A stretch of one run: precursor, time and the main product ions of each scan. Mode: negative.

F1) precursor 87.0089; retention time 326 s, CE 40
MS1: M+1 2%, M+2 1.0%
- big peaks (above 50% of base peak): 87.009
- mid-size peaks (10-50%): 62.057
- small peaks (below 10%): 79.936; 85.030

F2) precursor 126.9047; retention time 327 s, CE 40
- big peaks (above 50% of base peak): 126.905
- mid-size peaks (10-50%): 82.990
- small peaks (below 10%): 80.994; 83.050; 84.985; 98.985

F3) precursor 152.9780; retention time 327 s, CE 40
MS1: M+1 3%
- big peaks (above 50% of base peak): 110.984
- mid-size peaks (10-50%): 64.999; 66.994; 108.989

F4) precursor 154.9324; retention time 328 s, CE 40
- big peaks (above 50% of base peak): 110.984
- mid-size peaks (10-50%): 66.994; 108.989

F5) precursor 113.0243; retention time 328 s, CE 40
- big peaks (above 50% of base peak): 68.996
- mid-size peaks (10-50%): 84.991

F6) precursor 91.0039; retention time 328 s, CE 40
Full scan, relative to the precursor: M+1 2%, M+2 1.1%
- big peaks (above 50% of base peak): 89.025
- small peaks (below 10%): 54.553; 70.318

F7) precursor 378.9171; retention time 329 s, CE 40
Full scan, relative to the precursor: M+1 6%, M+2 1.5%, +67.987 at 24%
- big peaks (above 50% of base peak): 146.961; 174.956
- small peaks (below 10%): 78.959; 175.959

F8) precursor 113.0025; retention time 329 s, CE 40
- big peaks (above 50% of base peak): 68.996
- mid-size peaks (10-50%): 84.991

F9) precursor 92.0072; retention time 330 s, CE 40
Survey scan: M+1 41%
- big peaks (above 50% of base peak): 62.001; 66.367; 68.742

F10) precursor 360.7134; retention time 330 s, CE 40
- big peaks (above 50% of base peak): 126.905
- mid-size peaks (10-50%): 174.955; 360.712

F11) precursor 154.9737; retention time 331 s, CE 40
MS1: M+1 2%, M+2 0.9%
- big peaks (above 50% of base peak): 110.984
- mid-size peaks (10-50%): 66.994
- small peaks (below 10%): 108.989; 154.974

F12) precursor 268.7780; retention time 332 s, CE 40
- big peaks (above 50% of base peak): 126.905
- mid-size peaks (10-50%): 268.778

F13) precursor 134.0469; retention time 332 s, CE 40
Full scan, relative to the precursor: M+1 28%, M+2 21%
- big peaks (above 50% of base peak): 134.047
- mid-size peaks (10-50%): 92.026; 92.051; 107.037

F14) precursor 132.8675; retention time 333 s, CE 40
- big peaks (above 50% of base peak): 132.868
- small peaks (below 10%): 87.046; 102.989; 107.037; 131.071

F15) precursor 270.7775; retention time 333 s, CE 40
- big peaks (above 50% of base peak): 126.905
- mid-size peaks (10-50%): 270.777
- small peaks (below 10%): 268.778

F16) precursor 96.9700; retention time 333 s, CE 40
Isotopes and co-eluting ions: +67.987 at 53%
- big peaks (above 50% of base peak): 78.959
- mid-size peaks (10-50%): 96.970

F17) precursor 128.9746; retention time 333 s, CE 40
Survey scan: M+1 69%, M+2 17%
- big peaks (above 50% of base peak): 61.988; 84.985; 126.905
- mid-size peaks (10-50%): 82.990; 128.975

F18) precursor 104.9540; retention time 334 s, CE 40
- big peaks (above 50% of base peak): 102.976
- mid-size peaks (10-50%): 61.988; 87.926
- small peaks (below 10%): 59.014; 70.005; 86.887

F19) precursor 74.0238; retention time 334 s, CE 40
- big peaks (above 50% of base peak): 74.024
- small peaks (below 10%): 56.013; 72.008; 72.017

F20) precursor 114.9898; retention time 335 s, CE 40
- big peaks (above 50% of base peak): 68.996
- mid-size peaks (10-50%): 84.991
- small peaks (below 10%): 98.025; 99.926; 102.989; 112.986

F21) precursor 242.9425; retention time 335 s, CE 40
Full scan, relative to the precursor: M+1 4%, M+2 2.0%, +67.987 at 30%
- big peaks (above 50% of base peak): 146.961
- mid-size peaks (10-50%): 174.956
- small peaks (below 10%): 118.966

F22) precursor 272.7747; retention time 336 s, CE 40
- big peaks (above 50% of base peak): 126.905
- mid-size peaks (10-50%): 270.778; 272.774

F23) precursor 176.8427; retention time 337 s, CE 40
- big peaks (above 50% of base peak): 146.961
- mid-size peaks (10-50%): 118.966; 176.843
- small peaks (below 10%): 147.964

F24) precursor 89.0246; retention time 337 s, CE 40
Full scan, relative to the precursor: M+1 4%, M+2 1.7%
- big peaks (above 50% of base peak): 89.025
- small peaks (below 10%): 50.136; 52.309; 57.275; 57.445; 71.645

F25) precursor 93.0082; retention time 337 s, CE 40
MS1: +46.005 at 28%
- big peaks (above 50% of base peak): 65.014; 65.998; 90.934
- mid-size peaks (10-50%): 55.062; 93.010

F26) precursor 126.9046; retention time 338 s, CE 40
- big peaks (above 50% of base peak): 126.905
- mid-size peaks (10-50%): 82.990
- small peaks (below 10%): 83.050; 84.985; 98.985

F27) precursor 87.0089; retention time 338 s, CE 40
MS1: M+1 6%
- big peaks (above 50% of base peak): 87.009
- mid-size peaks (10-50%): 51.906; 56.999; 59.014

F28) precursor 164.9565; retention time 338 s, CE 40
- big peaks (above 50% of base peak): 72.009; 96.970; 136.932; 147.045; 148.048
- mid-size peaks (10-50%): 78.959; 119.050; 121.029; 138.929; 149.051
- small peaks (below 10%): 73.012; 108.938

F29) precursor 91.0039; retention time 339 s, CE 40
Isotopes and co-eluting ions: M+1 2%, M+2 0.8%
- big peaks (above 50% of base peak): 89.025
- mid-size peaks (10-50%): 63.405; 87.967; 89.275

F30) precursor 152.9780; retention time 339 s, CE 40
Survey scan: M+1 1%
- big peaks (above 50% of base peak): 110.984
- mid-size peaks (10-50%): 64.999; 66.994; 108.989

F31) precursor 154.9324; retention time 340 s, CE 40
- big peaks (above 50% of base peak): 110.984
- mid-size peaks (10-50%): 66.994; 108.989
- small peaks (below 10%): 64.999

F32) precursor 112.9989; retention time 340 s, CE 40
- big peaks (above 50% of base peak): 68.996
- mid-size peaks (10-50%): 84.991

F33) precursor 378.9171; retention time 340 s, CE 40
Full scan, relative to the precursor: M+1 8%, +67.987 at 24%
- big peaks (above 50% of base peak): 146.961; 174.956
- small peaks (below 10%): 78.959; 175.959

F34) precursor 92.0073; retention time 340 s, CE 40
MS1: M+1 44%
- big peaks (above 50% of base peak): 53.296; 53.453; 55.231; 57.420; 60.469; 62.712; 66.463; 80.475

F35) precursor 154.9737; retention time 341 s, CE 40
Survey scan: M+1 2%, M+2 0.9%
- big peaks (above 50% of base peak): 110.984
- mid-size peaks (10-50%): 66.994
- small peaks (below 10%): 108.989; 154.974

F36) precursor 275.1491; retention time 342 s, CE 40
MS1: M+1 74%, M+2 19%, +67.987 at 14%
- big peaks (above 50% of base peak): 73.029
- mid-size peaks (10-50%): 74.033; 127.076; 128.080
- small peaks (below 10%): 71.014; 275.149

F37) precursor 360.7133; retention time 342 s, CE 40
- big peaks (above 50% of base peak): 126.905
- mid-size peaks (10-50%): 360.713

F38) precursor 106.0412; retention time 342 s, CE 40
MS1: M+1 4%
- big peaks (above 50% of base peak): 106.041
- mid-size peaks (10-50%): 87.926; 103.921
- small peaks (below 10%): 65.014

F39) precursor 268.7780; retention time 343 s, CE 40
- big peaks (above 50% of base peak): 126.905
- mid-size peaks (10-50%): 268.778

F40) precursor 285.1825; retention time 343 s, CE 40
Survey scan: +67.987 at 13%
- big peaks (above 50% of base peak): 75.036; 76.040
- mid-size peaks (10-50%): 74.033; 132.093; 133.096; 134.100
- small peaks (below 10%): 73.030; 74.024

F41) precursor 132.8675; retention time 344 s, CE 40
- big peaks (above 50% of base peak): 132.868
- small peaks (below 10%): 87.045; 102.989; 107.036

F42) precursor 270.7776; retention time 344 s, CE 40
- big peaks (above 50% of base peak): 126.905
- mid-size peaks (10-50%): 270.777
- small peaks (below 10%): 268.778

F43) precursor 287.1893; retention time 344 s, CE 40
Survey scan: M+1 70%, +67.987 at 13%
- big peaks (above 50% of base peak): 76.040
- mid-size peaks (10-50%): 74.024; 75.036; 130.983; 133.096; 134.100; 146.961; 174.956
- small peaks (below 10%): 74.033

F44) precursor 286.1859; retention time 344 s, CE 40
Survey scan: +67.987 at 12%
- big peaks (above 50% of base peak): 76.040
- mid-size peaks (10-50%): 75.036; 133.096; 134.100
- small peaks (below 10%): 73.030; 74.033; 132.093

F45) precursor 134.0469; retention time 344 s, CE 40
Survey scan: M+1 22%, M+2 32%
- big peaks (above 50% of base peak): 134.047
- mid-size peaks (10-50%): 92.026; 92.051
- small peaks (below 10%): 80.965; 107.037

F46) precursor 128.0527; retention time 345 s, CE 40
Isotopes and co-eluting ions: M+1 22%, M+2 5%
- big peaks (above 50% of base peak): 128.053
- mid-size peaks (10-50%): 61.988; 82.990; 84.985
- small peaks (below 10%): 83.050; 85.030; 98.985; 126.046

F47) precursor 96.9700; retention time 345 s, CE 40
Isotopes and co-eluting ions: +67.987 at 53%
- big peaks (above 50% of base peak): 78.959
- mid-size peaks (10-50%): 96.970

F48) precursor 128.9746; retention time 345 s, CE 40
- big peaks (above 50% of base peak): 61.988; 84.985; 126.905; 127.049
- mid-size peaks (10-50%): 82.990; 128.975
- small peaks (below 10%): 83.051

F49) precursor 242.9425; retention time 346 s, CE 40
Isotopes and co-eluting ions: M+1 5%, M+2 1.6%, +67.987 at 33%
- big peaks (above 50% of base peak): 146.961
- mid-size peaks (10-50%): 174.956
- small peaks (below 10%): 118.966

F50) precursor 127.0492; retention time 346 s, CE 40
- big peaks (above 50% of base peak): 84.985; 127.049
- mid-size peaks (10-50%): 82.990
- small peaks (below 10%): 83.050; 98.985

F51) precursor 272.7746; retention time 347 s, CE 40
- big peaks (above 50% of base peak): 126.905
- mid-size peaks (10-50%): 270.778; 272.775

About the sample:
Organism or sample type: Caenorhabditis elegans
Treatment: heat shock
Fraction: 4-4.5 min
Method: negative mode
Sample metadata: fractionation: fraction 4-4.5 min
Data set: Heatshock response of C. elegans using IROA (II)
